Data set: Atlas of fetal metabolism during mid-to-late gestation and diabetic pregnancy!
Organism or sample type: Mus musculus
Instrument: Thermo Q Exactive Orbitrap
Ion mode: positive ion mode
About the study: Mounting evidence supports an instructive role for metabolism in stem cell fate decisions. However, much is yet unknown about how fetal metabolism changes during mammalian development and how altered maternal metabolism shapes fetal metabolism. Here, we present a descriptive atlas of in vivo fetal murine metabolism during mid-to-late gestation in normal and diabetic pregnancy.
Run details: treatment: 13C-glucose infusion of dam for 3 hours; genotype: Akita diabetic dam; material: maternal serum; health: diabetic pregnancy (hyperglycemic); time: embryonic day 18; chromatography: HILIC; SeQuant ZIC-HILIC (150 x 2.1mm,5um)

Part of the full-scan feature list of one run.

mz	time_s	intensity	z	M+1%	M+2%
282.144	297	2.5e4	-	-	-
341.172	297	2.0e4	-	-	-
338.136	300	1.4e5	1	34	23
130.049	300	1.4e5	-	-	-
151.057	300	1.4e5	-	-	-
118.093	300	1.0e5	-	-	-
192.096	300	1.0e5	1	23	-
151.055	300	7.4e4	-	-	-
388.188	300	6.0e4	-	-	-
227.042	300	5.6e4	-	-	-
155.044	300	4.3e4	-	-	-
176.128	300	3.8e4	-	-	-
194.022	300	3.7e4	-	-	-
132.056	300	3.7e4	-	-	-
416.026	300	3.3e4	-	-	-
319.114	300	3.2e4	-	-	-
276.079	300	2.8e4	-	-	-
206.066	300	2.6e4	-	-	-
169.122	300	2.3e4	-	-	-
141.113	300	2.2e4	-	-	-
243.052	303	3.3e5	-	-	-
150.107	303	1.8e5	-	-	-
132.062	303	1.7e5	-	-	-
150.010	303	1.7e5	-	-	-
676.206	303	1.4e5	1	49	-
431.167	303	1.0e5	-	-	-
354.146	303	9.2e4	-	-	-
118.078	303	8.9e4	-	-	-
249.060	303	7.5e4	-	-	-
172.060	303	7.1e4	-	-	-
204.047	303	5.7e4	-	-	-
394.178	303	5.5e4	-	-	-
134.100	303	5.0e4	-	-	-
765.224	303	4.7e4	-	-	-
102.055	303	4.3e4	-	-	-
150.070	303	3.1e4	-	-	-
395.182	303	3.0e4	-	-	-
171.137	303	2.8e4	-	-	-
173.063	303	2.0e4	-	-	-
434.332	303	1.8e4	-	-	-
118.065	306	1.3e5	-	-	-
205.086	306	1.2e5	-	-	-
393.175	306	1.2e5	-	-	-
170.059	306	1.1e5	-	-	-
205.175	306	8.6e4	-	-	-
205.088	306	7.8e4	-	-	-
134.076	306	7.6e4	-	-	-
375.201	306	7.3e4	-	-	-
308.159	306	6.9e4	-	-	-
205.062	306	6.8e4	-	-	-
188.138	306	4.3e4	-	-	-
134.097	306	4.3e4	-	-	-
182.081	306	2.4e4	-	-	-
188.039	306	2.2e4	-	-	-
146.060	309	4.0e5	1	10	50
144.080	309	2.4e5	1	13	-
159.091	309	1.4e5	-	-	-
119.016	309	1.3e5	-	-	-
136.042	309	1.2e5	-	-	-
206.094	309	8.0e4	-	-	-
134.121	309	5.0e4	-	-	-
130.064	309	4.6e4	-	-	-
263.159	309	4.5e4	-	-	-
98.097	309	3.8e4	-	-	-
278.170	309	3.1e4	-	-	-
142.065	309	3.0e4	-	-	-
160.075	309	2.8e4	-	-	-
162.112	312	1.6e5	-	-	-
116.107	312	1.5e5	-	-	-
205.106	312	1.1e5	-	-	-
132.081	312	9.9e4	-	-	-
218.113	312	9.8e4	1	23	-
205.066	312	9.0e4	-	-	-
212.103	312	8.5e4	-	-	-
205.130	312	7.5e4	-	-	-
205.104	312	5.6e4	-	-	-
443.227	312	4.6e4	-	-	-
221.091	312	4.3e4	-	-	-
426.185	312	4.3e4	-	-	-
188.043	312	3.7e4	-	-	-
353.190	312	3.7e4	-	-	-
427.122	312	3.6e4	-	-	-
150.032	312	3.6e4	-	-	-
143.072	312	3.3e4	-	-	-
147.076	315	4.1e5	1	6	-
132.065	315	3.0e5	-	-	-
114.055	315	2.9e5	-	-	-
483.117	315	1.2e5	-	-	-
129.066	315	9.4e4	-	-	-
134.134	315	8.3e4	-	-	-
137.080	315	8.1e4	-	-	-
509.114	315	7.3e4	-	-	-
428.079	315	5.6e4	-	-	-
134.112	315	5.5e4	-	-	-
138.072	315	5.3e4	-	-	-
571.057	315	4.3e4	-	-	-
138.012	315	4.0e4	-	-	-
315.078	315	3.8e4	-	-	-
232.117	315	3.2e4	-	-	-
159.076	318	1.7e5	-	-	-
